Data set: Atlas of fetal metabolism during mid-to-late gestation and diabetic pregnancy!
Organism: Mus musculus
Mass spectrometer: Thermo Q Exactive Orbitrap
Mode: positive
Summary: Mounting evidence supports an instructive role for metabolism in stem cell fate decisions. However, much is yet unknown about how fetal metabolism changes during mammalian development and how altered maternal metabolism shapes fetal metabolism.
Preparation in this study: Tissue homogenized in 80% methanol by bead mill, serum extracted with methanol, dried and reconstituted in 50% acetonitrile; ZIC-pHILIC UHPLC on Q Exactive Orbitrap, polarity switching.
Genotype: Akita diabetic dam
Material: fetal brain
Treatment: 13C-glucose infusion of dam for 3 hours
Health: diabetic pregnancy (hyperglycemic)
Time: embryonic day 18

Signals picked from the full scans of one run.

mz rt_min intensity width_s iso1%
160.1615 6.34 5.3e4 19 -
176.1044 6.34 4.5e4 16 -
203.1023 6.34 4.1e4 32 -
364.1160 6.34 3.0e4 22 -
327.0073 6.34 2.8e4 38 -
118.1000 6.34 2.1e4 16 -
162.1239 6.39 1.4e5 19 -
162.0817 6.39 9.1e4 12 -
144.1016 6.39 7.6e4 22 -
596.2151 6.39 6.3e4 22 -
235.0799 6.39 5.2e4 78 -
146.0976 6.39 5.0e4 19 -
472.2388 6.39 3.8e4 15 -
274.1867 6.39 3.6e4 19 -
104.0824 6.39 3.2e4 28 -
246.1443 6.39 3.0e4 19 -
386.1945 6.39 2.9e4 13 -
155.0100 6.39 2.5e4 12 -
166.0973 6.39 2.5e4 38 -
116.1046 6.45 1.4e5 22 -
270.1190 6.45 6.5e4 28 -
398.1299 6.45 6.2e4 19 -
207.0657 6.45 4.0e4 19 -
146.0716 6.45 3.7e4 19 -
414.1391 6.45 3.6e4 28 -
175.1690 6.45 3.5e4 19 -
112.0759 6.45 3.5e4 31 -
104.0425 6.45 3.4e4 22 -
160.0604 6.45 3.3e4 19 -
116.1435 6.45 3.0e4 25 -
428.1301 6.45 2.9e4 12 -
329.1732 6.45 2.4e4 12 -
260.0734 6.45 2.2e4 15 -
118.0526 6.45 1.9e4 16 -
307.0253 6.45 1.6e4 16 -
269.0390 6.50 1.8e5 22 -
206.0625 6.50 1.2e5 19 -
209.0725 6.50 9.7e4 19 -
342.2015 6.50 6.9e4 25 -
164.0665 6.50 6.6e4 44 -
279.1180 6.50 5.5e4 25 30
262.1283 6.50 5.2e4 25 -
344.0889 6.50 4.9e4 31 -
150.0758 6.50 3.7e4 31 -
129.0659 6.50 3.4e4 43 -
228.1955 6.50 3.2e4 50 -
156.1018 6.50 3.1e4 25 -
158.0810 6.50 3.0e4 40 -
163.0712 6.50 3.0e4 22 -
419.1367 6.50 2.8e4 28 -
382.1994 6.50 2.6e4 38 -
208.0692 6.50 2.6e4 12 -
238.0917 6.50 2.3e4 19 -
274.1753 6.50 1.8e4 19 -
177.0865 6.50 1.7e4 19 -
214.0318 6.50 1.4e4 19 -
167.0482 6.55 1.3e5 25 -
76.0399 6.55 7.4e4 35 -
145.0494 6.55 5.1e4 25 -
275.1344 6.55 4.5e4 22 -
230.0419 6.55 4.1e4 16 -
201.1071 6.55 3.9e4 25 -
183.0966 6.55 3.6e4 37 -
213.0156 6.55 3.0e4 31 -
480.1260 6.55 2.9e4 12 -
127.0390 6.55 2.1e4 16 -
302.0699 6.55 1.9e4 16 -
192.0500 6.60 2.3e5 34 -
254.0688 6.60 7.4e4 25 -
139.0177 6.60 6.4e4 59 -
413.0963 6.60 4.5e4 19 -
305.1271 6.60 4.4e4 25 -
168.0765 6.60 4.3e4 22 -
169.0353 6.60 2.6e4 13 -
252.0804 6.60 2.4e4 16 -
295.1130 6.60 2.3e4 19 -
196.0731 6.60 2.2e4 19 -
90.0918 6.60 2.1e4 31 -
332.1846 6.60 1.7e4 22 -
322.1060 6.65 1.7e5 25 18
286.1390 6.65 1.5e5 31 16
225.0712 6.65 1.3e5 38 -
220.0635 6.65 1.1e5 19 -
286.1488 6.65 8.2e4 19 -
210.0607 6.65 7.9e4 31 -
204.0976 6.65 6.2e4 28 -
250.0737 6.65 5.4e4 19 -
309.0411 6.65 4.9e4 19 -
330.1288 6.65 4.9e4 16 -
277.0887 6.65 3.2e4 25 -
230.0268 6.65 3.0e4 31 -
174.0394 6.65 3.0e4 34 -
127.0501 6.65 2.4e4 31 -
272.1335 6.65 2.4e4 25 -
190.0495 6.65 2.3e4 25 -
487.2120 6.65 2.3e4 13 -
179.0635 6.65 1.9e4 22 -
193.1332 6.65 1.9e4 37 -
190.1184 6.65 1.8e4 22 -
188.0915 6.65 1.6e4 22 -
